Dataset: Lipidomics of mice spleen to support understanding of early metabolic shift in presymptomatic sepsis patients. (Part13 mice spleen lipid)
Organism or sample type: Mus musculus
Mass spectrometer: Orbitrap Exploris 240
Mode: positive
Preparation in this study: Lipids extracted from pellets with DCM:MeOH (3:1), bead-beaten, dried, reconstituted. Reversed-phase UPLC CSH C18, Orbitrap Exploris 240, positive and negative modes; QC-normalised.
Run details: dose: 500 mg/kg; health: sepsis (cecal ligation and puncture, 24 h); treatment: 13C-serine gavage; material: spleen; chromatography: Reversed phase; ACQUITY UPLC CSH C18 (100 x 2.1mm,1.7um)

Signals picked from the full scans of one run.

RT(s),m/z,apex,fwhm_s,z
118,369.199,1.7e6,3,1
118,427.426,7.3e5,3,1
118,326.305,5.4e5,3,-
119,754.532,2.7e6,5,1
119,550.387,1.2e6,6,-
120,227.022,2.7e6,5,-
120,268.978,1.8e6,5,-
120,250.038,1.5e6,3,-
120,207.033,1.4e6,5,-
120,579.102,1.4e6,5,-
120,227.449,1.2e6,5,-
120,598.186,1.1e6,6,-
121,568.192,3.3e6,6,-
121,248.059,2.9e6,4,-
121,225.061,2.7e6,5,-
121,503.108,2.7e6,5,1
121,429.089,2.1e6,4,-
121,536.166,1.9e6,5,-
121,229.001,1.6e6,5,-
121,448.118,1.4e6,6,-
121,267.000,1.3e6,5,-
121,539.184,7.7e5,4,-
122,285.009,2.7e6,5,-
122,581.188,2.1e6,4,-
122,569.193,2.1e6,6,-
122,710.506,1.6e6,6,-
122,570.189,1.5e6,6,-
122,599.222,2.1e6,6,-
122,523.324,1.4e6,4,-
122,711.508,1.3e6,3,-
123,518.369,3.7e6,4,1
123,574.431,2.2e6,4,1
124,714.536,1.6e6,3,1
124,496.421,1.2e6,3,-
124,666.479,1.1e6,3,1
125,523.097,1.2e6,5,1
125,224.128,9.4e5,8,-
125,540.123,1.0e6,5,1
125,597.116,7.7e5,5,1
125,480.405,6.1e5,5,1
125,568.157,4.0e5,3,-
126,616.143,4.6e5,6,-
127,670.510,1.6e6,4,1
127,452.395,6.3e5,4,1
127,622.453,3.7e5,4,-
127,282.279,4.0e5,4,-
128,714.605,1.7e6,3,1
128,742.636,1.4e6,2,1
128,741.640,3.6e5,2,-
129,499.189,4.0e5,7,1
130,735.485,1.6e6,4,1
130,626.484,1.4e6,5,1
130,683.543,1.4e6,4,1
130,680.535,8.4e5,3,2
130,797.476,6.9e5,6,1
130,712.514,5.8e5,5,-
130,685.030,5.4e5,3,-
130,371.240,5.1e5,6,-
130,729.487,4.7e5,5,1
130,798.426,4.4e5,5,1
130,813.502,3.5e5,3,1
131,713.511,2.6e6,4,1
131,313.274,2.4e6,5,1
131,714.473,1.5e6,5,1
131,331.284,1.5e6,5,1
131,685.520,1.4e6,5,1
131,762.504,1.2e6,3,1
131,1037.772,9.7e5,3,1
131,729.536,6.6e5,4,1
131,769.472,5.4e5,4,1
131,369.240,3.8e5,5,-
131,707.503,3.6e6,6,1
131,685.578,3.5e6,6,-
131,690.533,3.0e6,7,-
131,447.099,1.2e6,5,1
131,706.507,8.3e5,6,-
131,399.259,5.3e5,6,1
131,373.081,4.1e5,6,1
131,712.590,3.6e5,5,-
132,483.226,6.6e5,7,1
132,704.585,5.5e5,6,1
133,582.458,2.1e6,5,1
133,614.143,1.3e6,5,1
133,597.116,9.6e5,4,1
133,250.178,6.2e5,5,-
133,728.623,4.1e5,3,-
134,228.196,2.6e6,4,1
134,408.308,1.9e6,4,1
134,714.606,1.4e6,3,1
134,742.636,1.1e6,5,1
134,424.283,5.8e5,4,1
134,226.180,5.3e5,3,-
134,211.169,4.4e5,4,-
134,221.175,3.8e5,4,-
135,431.384,2.6e6,4,1
135,448.185,1.8e6,4,1
135,459.416,1.8e6,4,1
135,476.217,1.7e6,4,1
135,505.087,1.1e6,5,1
135,445.400,8.8e5,4,1
135,375.095,5.7e5,5,1
135,431.159,3.9e5,4,1
136,540.124,2.6e6,7,1
136,690.141,2.1e6,5,1
137,538.431,2.2e6,4,1
137,523.097,1.9e6,7,1
137,718.172,7.3e5,4,1
137,561.053,3.7e5,5,1
137,568.155,8.8e5,5,1
140,524.416,5.2e5,4,1
140,538.388,4.3e5,6,1
141,494.405,1.8e6,4,1
141,466.329,1.3e6,5,1
141,874.483,4.9e5,4,1
141,608.473,3.9e5,5,1
141,424.415,1.6e6,5,1
141,554.442,1.0e6,5,1
141,463.131,9.6e5,7,1
141,480.157,7.7e5,5,1
141,481.352,6.4e5,5,1
141,498.379,5.8e5,4,1
141,547.083,5.2e5,5,1
142,519.139,2.3e6,5,1
142,704.192,8.7e5,5,1
143,466.426,8.5e5,5,1
144,597.116,8.4e5,5,1
144,579.106,4.9e5,5,1
144,480.389,3.7e5,4,1
145,450.379,8.3e5,5,1
145,433.352,3.8e5,4,1
145,564.447,3.7e5,4,1
145,690.141,1.9e6,4,1
145,718.172,4.4e5,4,-
146,582.207,2.9e6,4,1
146,447.099,2.3e6,5,1
146,559.131,8.7e5,5,1
146,597.224,4.9e5,5,1
147,431.384,1.6e6,4,1
147,459.416,1.5e6,4,1
147,228.196,1.1e6,4,1
147,575.105,6.6e5,5,1
147,445.400,5.9e5,4,1
147,244.191,5.0e5,4,1
147,250.178,4.0e5,4,-
148,484.436,1.0e6,5,1
148,448.363,3.9e5,4,1
150,704.192,4.6e5,5,1
150,660.485,3.6e5,6,1
151,405.245,7.5e5,4,-
151,406.252,4.6e5,4,1
152,554.442,6.4e5,4,1
153,614.143,9.6e5,5,1
153,556.459,9.0e5,9,1
153,597.116,7.2e5,5,1
153,500.395,4.3e5,5,1
156,469.081,1.6e6,5,1
156,447.099,1.2e6,5,1
156,429.089,8.6e5,5,1
156,464.126,6.2e5,5,1
156,547.402,5.7e5,5,1
156,485.055,5.1e5,4,1
159,340.394,5.1e5,5,1
159,519.139,7.5e5,5,1
160,410.399,1.6e6,4,1
161,690.141,3.6e5,5,1
163,456.405,4.2e5,6,1
164,530.376,1.1e6,5,1
164,457.287,5.8e5,5,1
164,297.279,4.0e5,4,1
167,431.363,4.7e5,5,1
169,455.334,4.9e5,5,1
169,415.342,4.2e5,5,1
172,295.300,5.9e5,3,-
172,614.142,4.6e5,4,-
175,359.028,2.6e6,7,-
175,285.010,3.9e6,4,-
175,227.022,2.6e6,6,-
175,207.033,1.9e6,5,-
176,577.125,2.7e6,4,-
176,248.059,2.7e6,5,-
176,653.122,2.7e6,5,-
176,268.978,2.5e6,5,-
176,227.450,2.2e6,5,-
176,281.052,1.9e6,6,-
176,315.093,1.8e6,6,-
177,642.210,4.6e6,6,1
177,429.089,4.5e6,5,1
177,652.123,3.6e6,6,-
177,655.206,2.0e6,7,-
177,375.095,1.6e6,6,-
180,579.105,8.8e5,5,-
180,764.159,7.6e5,5,1
181,367.227,2.9e6,3,1
181,310.310,1.6e6,4,1
181,312.362,9.2e5,3,-
182,747.592,3.8e6,3,1
182,763.566,1.1e6,2,-
182,443.268,1.1e6,4,1
182,746.596,9.4e5,2,-
182,742.637,4.8e5,3,-
